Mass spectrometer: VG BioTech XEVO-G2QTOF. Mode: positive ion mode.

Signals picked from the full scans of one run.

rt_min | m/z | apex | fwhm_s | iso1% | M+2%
9.44 | 186.981 | 5.8e2 | 3 | - | -
9.44 | 90.500 | 4.9e2 | 2 | - | -
9.45 | 99.514 | 4.3e2 | 1 | - | -
9.45 | 89.508 | 6.5e2 | 4 | - | -
9.46 | 156.992 | 3.6e2 | 2 | - | -
9.46 | 279.095 | 3.3e2 | 1 | - | -
9.47 | 284.910 | 4.4e2 | 1 | - | -
9.47 | 91.507 | 4.9e2 | 1 | - | -
9.47 | 165.984 | 3.1e2 | 1 | - | -
9.48 | 91.501 | 3.6e2 | 1 | - | -
9.48 | 171.150 | 3.2e2 | 1 | - | -
9.49 | 186.980 | 7.3e2 | 1 | - | -
9.49 | 284.915 | 5.3e2 | 3 | - | -
9.49 | 195.993 | 3.2e2 | 1 | - | -
9.49 | 182.987 | 5.3e2 | 4 | - | -
9.49 | 130.968 | 3.2e2 | 1 | - | -
9.49 | 98.513 | 3.1e2 | 1 | - | -
9.50 | 143.960 | 4.2e2 | 2 | - | -
9.50 | 241.886 | 3.2e2 | 3 | - | -
9.50 | 90.500 | 5.0e2 | 1 | - | -
9.50 | 109.023 | 3.4e2 | 1 | - | -
9.51 | 286.908 | 3.2e2 | 1 | - | -
9.51 | 186.957 | 6.9e2 | 3 | - | -
9.51 | 223.991 | 5.0e2 | 1 | - | -
9.51 | 110.522 | 3.8e2 | 1 | - | -
9.52 | 284.909 | 4.6e2 | 1 | - | -
9.52 | 158.005 | 3.6e2 | 1 | - | -
9.52 | 186.959 | 6.7e2 | 1 | - | -
9.52 | 223.991 | 3.5e2 | 3 | - | -
9.53 | 284.913 | 4.8e2 | 3 | - | -
9.53 | 114.018 | 3.1e2 | 1 | - | -
9.53 | 91.504 | 7.3e2 | 2 | - | -
9.53 | 89.508 | 5.8e2 | 2 | - | -
9.55 | 102.128 | 4.9e2 | 1 | - | -
9.55 | 131.534 | 4.4e2 | 0 | - | -
9.56 | 243.885 | 3.6e2 | 2 | - | -
9.57 | 131.536 | 4.2e2 | 1 | - | -
9.57 | 171.151 | 3.5e2 | 2 | - | -
9.57 | 142.992 | 3.2e2 | 3 | - | -
9.57 | 91.505 | 7.0e2 | 2 | - | -
9.57 | 182.963 | 4.5e2 | 3 | - | -
9.58 | 154.968 | 3.9e2 | 0 | - | -
9.58 | 91.497 | 4.5e2 | 1 | - | -
9.58 | 223.990 | 4.2e2 | 1 | - | -
9.58 | 130.969 | 3.3e2 | 1 | - | -
9.58 | 141.960 | 4.4e2 | 1 | - | -
9.58 | 156.992 | 3.2e2 | 1 | - | -
9.59 | 90.497 | 3.8e2 | 2 | - | -
9.59 | 114.017 | 4.3e2 | 1 | - | -
9.59 | 195.995 | 3.4e2 | 1 | - | -
9.60 | 89.507 | 5.4e2 | 3 | - | -
9.60 | 521.345 | 6.0e2 | 4 | - | -
9.61 | 115.967 | 3.5e2 | 1 | - | -
9.61 | 160.983 | 3.4e2 | 3 | - | -
9.61 | 169.978 | 3.4e2 | 1 | - | -
9.61 | 174.957 | 3.2e2 | 3 | - | -
9.62 | 143.960 | 5.0e2 | 2 | - | -
9.62 | 132.532 | 3.3e2 | 1 | - | -
9.63 | 284.916 | 4.9e2 | 1 | - | -
9.63 | 102.131 | 3.9e2 | 2 | - | -
9.63 | 171.149 | 3.1e2 | 2 | - | -
9.63 | 575.507 | 3.3e2 | 2 | - | -
9.64 | 89.509 | 5.5e2 | 2 | - | -
9.64 | 284.913 | 5.2e2 | 2 | - | -
9.64 | 243.886 | 3.8e2 | 2 | - | -
9.64 | 113.965 | 3.1e2 | 1 | - | -
9.65 | 131.535 | 4.3e2 | 7 | - | -
9.65 | 114.017 | 3.6e2 | 0 | - | -
9.65 | 141.962 | 4.4e2 | 2 | - | -
9.66 | 171.151 | 3.4e2 | 1 | - | -
9.66 | 229.142 | 3.1e2 | 1 | - | -
9.66 | 182.960 | 3.6e2 | 1 | - | -
9.67 | 186.956 | 5.2e2 | 1 | - | -
9.67 | 223.991 | 5.0e2 | 3 | - | -
9.68 | 243.883 | 4.1e2 | 1 | - | -
9.68 | 182.987 | 4.5e2 | 1 | - | -
9.68 | 154.992 | 4.2e2 | 1 | - | -
9.68 | 223.988 | 5.0e2 | 2 | - | -
9.68 | 99.513 | 4.7e2 | 1 | - | -
9.69 | 109.523 | 3.3e2 | 1 | - | -
9.69 | 178.993 | 3.5e2 | 1 | - | -
9.69 | 114.017 | 3.2e2 | 2 | - | -
9.70 | 243.885 | 4.7e2 | 1 | - | -
9.70 | 267.173 | 5.6e2 | 1 | - | -
9.71 | 89.507 | 6.1e2 | 3 | - | -
9.71 | 186.958 | 6.7e2 | 5 | - | -
9.73 | 99.513 | 4.9e2 | 2 | - | -
9.74 | 267.174 | 3.1e2 | 1 | - | -
9.74 | 91.501 | 4.8e2 | 1 | - | -
9.74 | 90.498 | 3.8e2 | 1 | - | -
9.75 | 204.139 | 5.6e2 | 1 | - | -
9.75 | 243.883 | 3.2e2 | 1 | - | -
9.75 | 109.522 | 3.5e2 | 2 | - | -
9.76 | 284.912 | 6.5e2 | 3 | - | -
9.76 | 182.962 | 5.7e2 | 2 | - | -
9.77 | 235.171 | 4.4e2 | 2 | - | -
9.77 | 575.502 | 3.3e2 | 1 | - | -
9.77 | 182.986 | 4.0e2 | 1 | - | -
9.77 | 243.887 | 3.3e2 | 1 | - | -
9.77 | 204.140 | 6.1e2 | 2 | - | -
